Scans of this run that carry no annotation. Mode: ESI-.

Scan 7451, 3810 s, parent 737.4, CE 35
Peak m/z	INTENSITY (%)
415.3	14
677.3	4
687.6	100
691.3	66
692.9	3
693.6	6
699.2	7

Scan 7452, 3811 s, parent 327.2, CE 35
Peak m/z	INTENSITY (%)
156.9	3
171.0	72
185.1	7
197.2	13
201.1	55
209.2	6
211.1	5
213.2	13
227.2	5
229.2	9
239.1	22
263.4	5
265.4	5
273.2	15
283.3	4
291.3	56
309.2	100

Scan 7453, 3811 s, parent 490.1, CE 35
Peak m/z	INTENSITY (%)
454.2	100

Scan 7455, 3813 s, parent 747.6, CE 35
Peak m/z	INTENSITY (%)
687.6	100

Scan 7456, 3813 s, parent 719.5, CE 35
Peak m/z	INTENSITY (%)
659.6	100

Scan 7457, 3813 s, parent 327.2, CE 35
Peak m/z	INTENSITY (%)
171.1	98
185.2	3
197.1	4
201.2	54
211.1	4
213.2	19
229.3	12
239.2	12
247.2	3
273.2	16
291.3	54
309.3	100

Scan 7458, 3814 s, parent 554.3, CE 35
Peak m/z	INTENSITY (%)
494.4	100
518.1	3

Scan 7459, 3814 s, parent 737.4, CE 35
Peak m/z	INTENSITY (%)
249.1	5
397.0	10
415.3	4
650.4	4
659.6	4
673.2	4
676.4	3
687.6	100
691.2	20

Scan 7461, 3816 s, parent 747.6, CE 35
Peak m/z	INTENSITY (%)
687.6	100

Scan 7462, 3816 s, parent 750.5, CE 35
Peak m/z	INTENSITY (%)
689.7	30
690.5	100

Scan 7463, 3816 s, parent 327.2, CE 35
Peak m/z	INTENSITY (%)
137.0	5
171.1	100
201.1	51
213.1	15
229.3	6
239.3	3
273.2	15
291.3	42
309.3	84

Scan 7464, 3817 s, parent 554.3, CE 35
Peak m/z	INTENSITY (%)
494.3	100

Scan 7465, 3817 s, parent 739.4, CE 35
Peak m/z	INTENSITY (%)
281.2	4
417.2	9
461.1	3
476.9	6
497.3	7
631.1	3
684.8	9
687.7	87
688.6	100
689.7	45
693.2	18
702.9	3
722.3	12

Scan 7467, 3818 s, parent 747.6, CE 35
Peak m/z	INTENSITY (%)
687.6	100

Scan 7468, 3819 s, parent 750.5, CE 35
Peak m/z	INTENSITY (%)
689.8	23
690.5	100

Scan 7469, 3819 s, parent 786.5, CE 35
Peak m/z	INTENSITY (%)
283.3	7
417.3	7
419.3	13
699.5	100

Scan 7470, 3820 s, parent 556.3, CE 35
Peak m/z	INTENSITY (%)
496.3	100

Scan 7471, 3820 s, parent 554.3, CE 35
Peak m/z	INTENSITY (%)
494.3	100

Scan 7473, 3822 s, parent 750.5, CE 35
Peak m/z	INTENSITY (%)
689.8	34
690.6	100

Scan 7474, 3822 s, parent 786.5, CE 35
Peak m/z	INTENSITY (%)
279.2	4
283.4	4
415.3	4
417.4	7
419.4	18
437.3	3
699.5	100

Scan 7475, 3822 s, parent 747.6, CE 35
Peak m/z	INTENSITY (%)
687.8	37
688.6	100

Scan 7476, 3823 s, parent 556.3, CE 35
Peak m/z	INTENSITY (%)
495.5	7
496.4	100

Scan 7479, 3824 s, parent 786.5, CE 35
Peak m/z	INTENSITY (%)
283.4	7
417.3	6
419.4	10
699.4	100

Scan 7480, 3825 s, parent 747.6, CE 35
Peak m/z	INTENSITY (%)
687.7	27
688.7	100

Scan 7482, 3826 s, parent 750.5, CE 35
Peak m/z	INTENSITY (%)
690.6	17
691.5	100

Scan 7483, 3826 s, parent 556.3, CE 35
Peak m/z	INTENSITY (%)
495.7	10
496.4	100

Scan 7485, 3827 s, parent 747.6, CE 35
Peak m/z	INTENSITY (%)
687.7	18
688.7	100

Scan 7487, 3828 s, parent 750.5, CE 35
Peak m/z	INTENSITY (%)
690.6	40
691.6	100

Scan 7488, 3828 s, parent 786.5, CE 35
Peak m/z	INTENSITY (%)
279.3	4
281.3	4
283.4	9
415.3	9
417.4	7
418.4	4
419.3	17
420.4	5
437.3	5
438.3	3
699.5	100
700.4	98

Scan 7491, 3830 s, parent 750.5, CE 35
Peak m/z	INTENSITY (%)
690.5	47
691.5	100

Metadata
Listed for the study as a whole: food metagenome, blank sample
Mass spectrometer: LTQ-FT (Thermo Fisher Scientific)
This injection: organism: food metagenome; food: Bread
Study: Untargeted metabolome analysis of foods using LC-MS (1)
